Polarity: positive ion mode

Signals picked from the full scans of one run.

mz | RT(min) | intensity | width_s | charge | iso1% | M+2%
133.930 | 17.90 | 4.1e1 | 4 | - | - | -
304.879 | 17.90 | 3.6e1 | 6 | - | - | -
138.996 | 17.91 | 1.9e1 | 6 | - | - | -
463.721 | 17.91 | 1.7e1 | 4 | - | - | -
230.883 | 17.91 | 1.7e1 | 5 | - | - | -
408.787 | 17.92 | 5.4e1 | 5 | - | - | -
151.951 | 17.92 | 2.6e1 | 4 | - | - | -
375.784 | 17.92 | 2.2e1 | 2 | - | - | -
509.719 | 17.92 | 1.8e1 | 5 | - | - | -
140.996 | 17.92 | 1.8e1 | 4 | - | - | -
148.467 | 17.92 | 1.6e1 | 5 | - | - | -
145.934 | 17.93 | 5.3e1 | 10 | - | - | -
127.455 | 17.94 | 2.8e1 | 7 | - | - | -
187.961 | 17.94 | 2.3e1 | 7 | - | - | -
156.971 | 17.94 | 4.7e1 | 6 | - | - | -
146.974 | 17.94 | 3.7e1 | 4 | - | - | -
270.891 | 17.94 | 2.9e1 | 5 | - | - | -
199.984 | 17.94 | 2.8e1 | 4 | - | - | -
105.959 | 17.94 | 1.3e1 | 4 | - | - | -
338.844 | 17.95 | 7.2e1 | 20 | - | - | -
138.988 | 17.95 | 2.9e1 | 5 | - | - | -
685.609 | 17.95 | 1.6e1 | 5 | - | - | -
185.961 | 17.96 | 6.7e1 | 5 | - | - | -
350.869 | 17.96 | 3.4e1 | 7 | - | - | -
173.947 | 17.96 | 2.0e1 | 4 | - | - | -
424.764 | 17.96 | 1.6e1 | 4 | - | - | -
171.994 | 17.97 | 6.8e1 | 11 | - | - | -
210.923 | 17.97 | 6.5e1 | 7 | - | - | -
195.917 | 17.97 | 2.9e1 | 8 | - | - | -
139.962 | 17.98 | 5.7e1 | 4 | - | - | -
414.742 | 17.98 | 5.7e1 | 3 | - | - | -
165.445 | 17.98 | 5.1e1 | 5 | - | - | -
134.474 | 17.98 | 2.4e1 | 5 | - | - | -
236.944 | 17.99 | 3.8e1 | 6 | - | - | -
125.471 | 17.99 | 2.9e1 | 10 | - | - | -
453.783 | 17.99 | 2.8e1 | 8 | - | - | -
537.691 | 17.99 | 1.4e1 | 5 | - | - | -
185.915 | 17.99 | 2.5e1 | 11 | - | - | -
144.984 | 18.00 | 4.5e1 | 8 | - | - | -
125.467 | 18.00 | 3.2e1 | 6 | - | - | -
301.836 | 18.00 | 1.5e1 | 4 | - | - | -
507.721 | 18.00 | 1.3e1 | 6 | - | - | -
689.607 | 18.00 | 1.3e1 | 4 | - | - | -
223.910 | 18.01 | 2.8e1 | 9 | - | - | -
235.949 | 18.01 | 1.9e1 | 4 | - | - | -
427.780 | 18.01 | 1.5e1 | 4 | - | - | -
388.827 | 18.01 | 1.3e1 | 3 | - | - | -
310.845 | 18.02 | 5.4e1 | 3 | - | - | -
166.450 | 18.02 | 1.5e1 | 9 | - | - | -
241.885 | 18.03 | 3.9e1 | 6 | - | - | -
133.970 | 18.03 | 2.8e1 | 8 | - | - | -
200.998 | 18.03 | 2.0e1 | 6 | - | - | -
537.712 | 18.03 | 1.4e1 | 8 | - | - | -
562.653 | 18.04 | 1.8e1 | 4 | - | - | -
426.843 | 18.04 | 1.6e1 | 4 | - | - | -
578.654 | 18.04 | 1.5e1 | 3 | - | - | -
293.846 | 18.05 | 7.2e1 | 18 | - | - | -
303.882 | 18.05 | 3.6e1 | 11 | - | - | -
131.968 | 18.05 | 2.5e1 | 8 | - | - | -
304.891 | 18.05 | 2.3e1 | 4 | - | - | -
185.918 | 18.05 | 2.2e1 | 7 | - | - | -
335.866 | 18.05 | 1.9e1 | 3 | - | - | -
318.786 | 18.05 | 1.2e1 | 3 | - | - | -
287.890 | 18.05 | 6.6e1 | 11 | - | - | -
305.871 | 18.05 | 6.0e1 | 3 | - | - | -
210.925 | 18.05 | 4.1e1 | 6 | - | - | -
111.519 | 18.06 | 1.5e1 | 8 | - | - | -
140.997 | 18.07 | 2.4e1 | 5 | - | - | -
153.942 | 18.07 | 1.7e1 | 5 | - | - | -
139.966 | 18.08 | 7.5e1 | 8 | - | - | -
155.984 | 18.08 | 2.3e1 | 8 | - | - | -
291.857 | 18.08 | 2.0e1 | 9 | - | - | -
307.856 | 18.08 | 1.8e1 | 5 | - | - | -
287.886 | 18.09 | 6.2e1 | 6 | - | - | -
140.957 | 18.10 | 2.5e1 | 7 | - | - | -
117.961 | 18.10 | 2.2e1 | 5 | - | - | -
144.938 | 18.10 | 2.2e1 | 10 | - | - | -
652.649 | 18.10 | 1.7e1 | 5 | - | - | -
336.863 | 18.10 | 2.6e1 | 4 | - | - | -
455.775 | 18.10 | 2.4e1 | 6 | - | - | -
194.918 | 18.10 | 1.6e1 | 3 | - | - | -
117.937 | 18.11 | 3.1e1 | 10 | - | - | -
415.752 | 18.12 | 2.0e1 | 3 | - | - | -
131.972 | 18.13 | 1.7e1 | 8 | - | - | -
408.782 | 18.14 | 3.7e1 | 3 | - | - | -
185.911 | 18.14 | 1.7e1 | 4 | - | - | -
244.868 | 18.15 | 1.8e1 | 4 | - | - | -
139.963 | 18.16 | 5.6e1 | 13 | - | - | -
241.884 | 18.16 | 2.3e1 | 4 | - | - | -
149.952 | 18.17 | 3.3e1 | 2 | - | - | -
117.932 | 18.17 | 2.3e1 | 14 | - | - | -
154.989 | 18.18 | 7.1e1 | 5 | - | - | -
263.861 | 18.18 | 3.3e1 | 3 | - | - | -
145.929 | 18.18 | 3.0e1 | 6 | - | - | -
156.968 | 18.18 | 2.5e1 | 4 | - | - | -
385.824 | 18.18 | 2.5e1 | 6 | - | - | -
153.946 | 18.19 | 2.0e1 | 8 | - | - | -
131.933 | 18.20 | 2.1e1 | 3 | - | - | -
118.942 | 18.22 | 2.3e1 | 5 | - | - | -
303.889 | 18.24 | 2.4e1 | 4 | - | - | -
241.887 | 18.24 | 2.3e1 | 3 | - | - | -
363.798 | 18.24 | 1.8e1 | 5 | - | - | -
142.962 | 18.28 | 5.6e1 | 15 | - | - | -
111.970 | 18.28 | 4.3e1 | 3 | - | - | -
256.882 | 18.28 | 1.9e1 | 4 | - | - | -
100.510 | 18.29 | 1.6e1 | 6 | - | - | -
244.870 | 18.29 | 1.3e1 | 4 | - | - | -
363.786 | 18.30 | 2.3e1 | 4 | - | - | -
145.936 | 18.31 | 3.9e1 | 4 | - | - | -
210.922 | 18.32 | 1.7e1 | 9 | - | - | -
143.957 | 18.32 | 3.7e1 | 4 | - | - | -
154.990 | 18.32 | 3.4e1 | 4 | - | - | -
234.946 | 18.33 | 2.9e1 | 8 | - | - | -
100.506 | 18.33 | 1.6e1 | 6 | - | - | -
111.968 | 18.34 | 2.9e1 | 6 | - | - | -
414.748 | 18.34 | 1.9e1 | 3 | - | - | -
111.022 | 18.35 | 1.5e1 | 7 | - | - | -
100.934 | 18.36 | 2.4e1 | 5 | - | - | -
139.966 | 18.37 | 4.4e1 | 6 | - | - | -
363.790 | 18.37 | 2.0e1 | 4 | - | - | -
408.793 | 18.39 | 2.3e1 | 5 | - | - | -
110.019 | 18.43 | 1.4e1 | 2 | - | - | -
159.962 | 18.44 | 3.7e1 | 3 | - | - | -
338.845 | 18.44 | 2.7e1 | 6 | - | - | -
186.954 | 18.45 | 4.4e1 | 5 | - | - | -
128.951 | 18.46 | 6.4e1 | 35 | - | - | -
156.966 | 18.46 | 1.3e1 | 5 | - | - | -
139.962 | 18.47 | 3.2e1 | 9 | - | - | -
159.967 | 18.49 | 3.6e1 | 14 | - | - | -
117.936 | 18.49 | 3.6e1 | 7 | - | - | -
135.945 | 18.49 | 3.0e1 | 8 | - | - | -
275.890 | 18.50 | 1.6e1 | 9 | - | - | -
246.863 | 18.51 | 3.7e1 | 9 | - | - | -
111.969 | 18.52 | 1.5e1 | 4 | - | - | -
241.883 | 18.52 | 1.3e1 | 7 | - | - | -
143.958 | 18.55 | 4.3e1 | 19 | - | - | -
143.960 | 18.56 | 4.2e1 | 16 | - | - | -
142.964 | 18.57 | 3.2e1 | 7 | - | - | -
263.869 | 18.57 | 1.8e1 | 5 | - | - | -
146.942 | 18.58 | 2.3e1 | 5 | - | - | -
193.921 | 18.60 | 3.5e1 | 10 | - | - | -
146.937 | 18.60 | 2.8e1 | 8 | - | - | -
145.929 | 18.63 | 3.2e1 | 3 | - | - | -
142.959 | 18.64 | 2.6e1 | 9 | - | - | -
135.947 | 18.66 | 3.5e1 | 11 | - | - | -
130.967 | 18.67 | 4.6e1 | 6 | - | - | -
159.970 | 18.67 | 2.8e1 | 6 | - | - | -
107.950 | 18.67 | 2.0e1 | 11 | - | - | -
186.959 | 18.71 | 3.8e1 | 3 | - | - | -
118.943 | 18.74 | 6.4e1 | 31 | - | - | -
139.960 | 18.76 | 2.7e1 | 7 | - | - | -
135.943 | 18.78 | 2.9e1 | 11 | - | - | -
186.956 | 18.82 | 3.1e1 | 6 | - | - | -
100.934 | 18.82 | 2.0e1 | 17 | - | - | -
145.930 | 18.83 | 4.1e1 | 10 | - | - | -
142.960 | 18.83 | 2.4e1 | 9 | - | - | -
143.956 | 18.84 | 3.3e1 | 6 | - | - | -
193.922 | 18.85 | 1.8e1 | 6 | - | - | -
146.934 | 18.86 | 2.8e1 | 5 | - | - | -
100.931 | 18.86 | 1.3e1 | 11 | - | - | -
114.971 | 18.90 | 1.3e1 | 5 | - | - | -
263.864 | 18.92 | 1.4e1 | 5 | - | - | -
241.883 | 18.92 | 1.3e1 | 5 | - | - | -
163.937 | 18.93 | 1.5e1 | 5 | - | - | -
143.958 | 18.94 | 3.6e1 | 29 | - | - | -
186.954 | 18.94 | 2.8e1 | 9 | - | - | -
135.946 | 18.95 | 3.8e1 | 13 | - | - | -
193.916 | 18.95 | 1.8e1 | 5 | - | - | -
114.965 | 18.95 | 1.5e1 | 9 | - | - | -
107.952 | 18.98 | 2.9e1 | 5 | - | - | -
146.938 | 18.98 | 2.0e1 | 3 | - | - | -
128.953 | 18.99 | 4.3e1 | 8 | - | - | -
145.933 | 19.03 | 6.0e1 | 6 | - | - | -
107.947 | 19.03 | 1.6e1 | 4 | - | - | -
145.929 | 19.04 | 4.0e1 | 6 | - | - | -
135.942 | 19.04 | 2.9e1 | 3 | 1 | 14 | -
100.936 | 19.05 | 1.9e1 | 9 | - | - | -
146.941 | 19.06 | 1.7e1 | 5 | - | - | -
107.951 | 19.07 | 2.2e1 | 7 | - | - | -
139.963 | 19.08 | 1.3e1 | 3 | - | - | -
118.942 | 19.09 | 5.7e1 | 19 | - | - | -
145.933 | 19.10 | 5.2e1 | 20 | - | - | -
163.942 | 19.10 | 1.7e1 | 7 | - | - | -
139.969 | 19.11 | 1.6e1 | 7 | - | - | -
117.935 | 19.12 | 5.0e1 | 19 | - | - | -
158.959 | 19.15 | 6.2e1 | 7 | - | - | -
113.964 | 19.17 | 5.7e1 | 5 | - | - | -
142.956 | 19.19 | 1.9e1 | 4 | - | - | -
163.938 | 19.20 | 1.5e1 | 8 | - | - | -
100.930 | 19.20 | 1.4e1 | 14 | - | - | -
107.954 | 19.22 | 2.5e1 | 3 | - | - | -
139.961 | 19.22 | 1.4e1 | 7 | - | - | -
117.935 | 19.24 | 5.3e1 | 11 | - | - | -
186.958 | 19.24 | 2.4e1 | 4 | - | - | -
118.944 | 19.25 | 5.0e1 | 3 | - | - | -
163.942 | 19.33 | 2.0e1 | 3 | - | - | -
163.938 | 19.38 | 1.9e1 | 4 | - | - | -
118.943 | 19.39 | 4.2e1 | 12 | - | - | -
130.968 | 19.44 | 3.0e1 | 3 | - | - | -
